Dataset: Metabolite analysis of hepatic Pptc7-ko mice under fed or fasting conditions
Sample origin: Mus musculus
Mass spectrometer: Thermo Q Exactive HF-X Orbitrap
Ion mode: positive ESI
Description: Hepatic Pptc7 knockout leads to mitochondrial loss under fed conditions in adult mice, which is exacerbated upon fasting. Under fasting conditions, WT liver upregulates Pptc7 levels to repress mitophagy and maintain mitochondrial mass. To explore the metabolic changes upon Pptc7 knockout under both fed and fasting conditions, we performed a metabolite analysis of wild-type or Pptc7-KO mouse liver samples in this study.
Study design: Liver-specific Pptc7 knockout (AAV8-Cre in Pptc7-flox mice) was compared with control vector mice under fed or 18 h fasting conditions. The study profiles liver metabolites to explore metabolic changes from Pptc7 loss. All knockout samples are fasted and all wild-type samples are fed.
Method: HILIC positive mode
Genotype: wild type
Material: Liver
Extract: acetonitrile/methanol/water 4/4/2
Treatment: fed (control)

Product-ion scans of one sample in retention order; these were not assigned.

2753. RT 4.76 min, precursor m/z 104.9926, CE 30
{61.0847, 100}; {60.0815, 77}

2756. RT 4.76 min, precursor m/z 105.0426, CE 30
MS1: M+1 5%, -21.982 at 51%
{60.0813, 100}; {92.9391, 94}; {105.0451, 94}; {95.0491, 87}; {61.9043, 84}; {62.0035, 80}

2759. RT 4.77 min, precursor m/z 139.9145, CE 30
{113.0459, 100}; {116.9721, 86}; {98.9757, 85}; {122.0710, 58}; {80.9032, 54}; {100.9167, 53}
{124.1287, 50}; {84.0669, 47}

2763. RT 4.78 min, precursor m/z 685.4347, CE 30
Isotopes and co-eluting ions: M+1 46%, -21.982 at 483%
{685.4351, 100}; {670.4102, 1}

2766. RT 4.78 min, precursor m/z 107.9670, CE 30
{81.0452, 100}; {80.0499, 22}; {93.0576, 20}; {107.9672, 13}

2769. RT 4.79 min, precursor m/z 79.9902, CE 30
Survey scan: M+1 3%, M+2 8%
{53.0392, 100}; {72.8878, 25}

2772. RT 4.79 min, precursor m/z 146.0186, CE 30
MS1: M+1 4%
{86.0968, 100}; {61.0113, 39}; {62.9188, 31}; {121.1104, 31}

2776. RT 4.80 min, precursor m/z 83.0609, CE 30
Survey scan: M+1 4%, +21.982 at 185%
{83.0609, 100}; {56.0502, 4}

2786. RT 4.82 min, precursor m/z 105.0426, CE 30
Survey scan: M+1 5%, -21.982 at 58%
{61.0847, 100}; {63.9210, 87}

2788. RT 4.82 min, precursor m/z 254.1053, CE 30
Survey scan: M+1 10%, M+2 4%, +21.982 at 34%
{174.1488, 100}; {254.1054, 45}

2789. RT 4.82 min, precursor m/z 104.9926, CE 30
{61.0848, 100}; {60.0814, 80}; {103.0545, 62}; {79.0548, 28}

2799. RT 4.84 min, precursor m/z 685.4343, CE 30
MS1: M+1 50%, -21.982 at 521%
{685.4351, 100}

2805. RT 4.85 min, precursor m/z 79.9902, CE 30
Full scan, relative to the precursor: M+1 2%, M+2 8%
{53.0393, 100}

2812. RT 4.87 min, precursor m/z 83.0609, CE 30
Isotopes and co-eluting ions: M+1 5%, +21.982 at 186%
{83.0609, 100}; {56.0502, 4}

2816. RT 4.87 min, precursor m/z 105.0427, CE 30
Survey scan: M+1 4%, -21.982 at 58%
{85.8911, 100}; {79.9559, 72}; {53.0306, 69}

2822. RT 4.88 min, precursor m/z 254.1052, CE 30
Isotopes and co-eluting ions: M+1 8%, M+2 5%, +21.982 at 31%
{174.1488, 100}; {254.1055, 45}

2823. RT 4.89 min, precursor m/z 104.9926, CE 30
{60.0814, 100}; {84.0599, 57}

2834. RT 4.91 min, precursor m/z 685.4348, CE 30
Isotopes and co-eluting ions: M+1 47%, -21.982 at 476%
{685.4352, 100}

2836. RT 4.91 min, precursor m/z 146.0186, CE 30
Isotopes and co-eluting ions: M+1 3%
{86.0969, 100}; {85.8881, 38}; {87.0446, 32}; {93.0226, 31}

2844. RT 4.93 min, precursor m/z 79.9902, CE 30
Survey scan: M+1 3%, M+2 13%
{53.0393, 100}; {69.0163, 33}

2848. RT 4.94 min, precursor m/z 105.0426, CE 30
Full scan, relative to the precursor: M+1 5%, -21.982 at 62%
{60.0815, 100}; {100.9229, 100}; {56.0323, 98}; {71.9857, 95}; {79.1107, 95}

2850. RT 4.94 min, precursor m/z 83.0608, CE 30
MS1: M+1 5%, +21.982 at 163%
{83.0609, 100}; {56.0502, 4}

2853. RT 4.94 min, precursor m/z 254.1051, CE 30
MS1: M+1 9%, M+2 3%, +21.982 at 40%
{174.1488, 100}; {254.1055, 44}

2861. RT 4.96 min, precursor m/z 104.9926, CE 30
{61.0848, 100}; {60.0815, 89}; {69.0611, 60}; {68.0131, 59}

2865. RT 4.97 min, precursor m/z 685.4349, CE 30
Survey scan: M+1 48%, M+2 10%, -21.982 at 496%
{685.4349, 100}; {670.4123, 1}

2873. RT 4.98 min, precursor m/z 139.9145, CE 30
{116.9861, 100}; {113.0459, 86}; {98.9758, 86}; {74.0970, 85}; {98.0715, 74}; {115.9780, 66}
{89.8645, 63}

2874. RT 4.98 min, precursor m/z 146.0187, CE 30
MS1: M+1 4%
{86.0969, 100}; {101.9323, 33}

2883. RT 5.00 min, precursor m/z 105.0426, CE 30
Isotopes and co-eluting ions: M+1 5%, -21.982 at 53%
{85.8845, 100}; {61.0848, 99}

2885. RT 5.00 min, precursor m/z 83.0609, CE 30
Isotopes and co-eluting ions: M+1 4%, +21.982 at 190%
{83.0609, 100}; {56.0501, 3}

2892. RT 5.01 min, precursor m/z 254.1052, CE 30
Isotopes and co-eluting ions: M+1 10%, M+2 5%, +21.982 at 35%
{174.1488, 100}; {254.1055, 44}; {180.0878, 4}
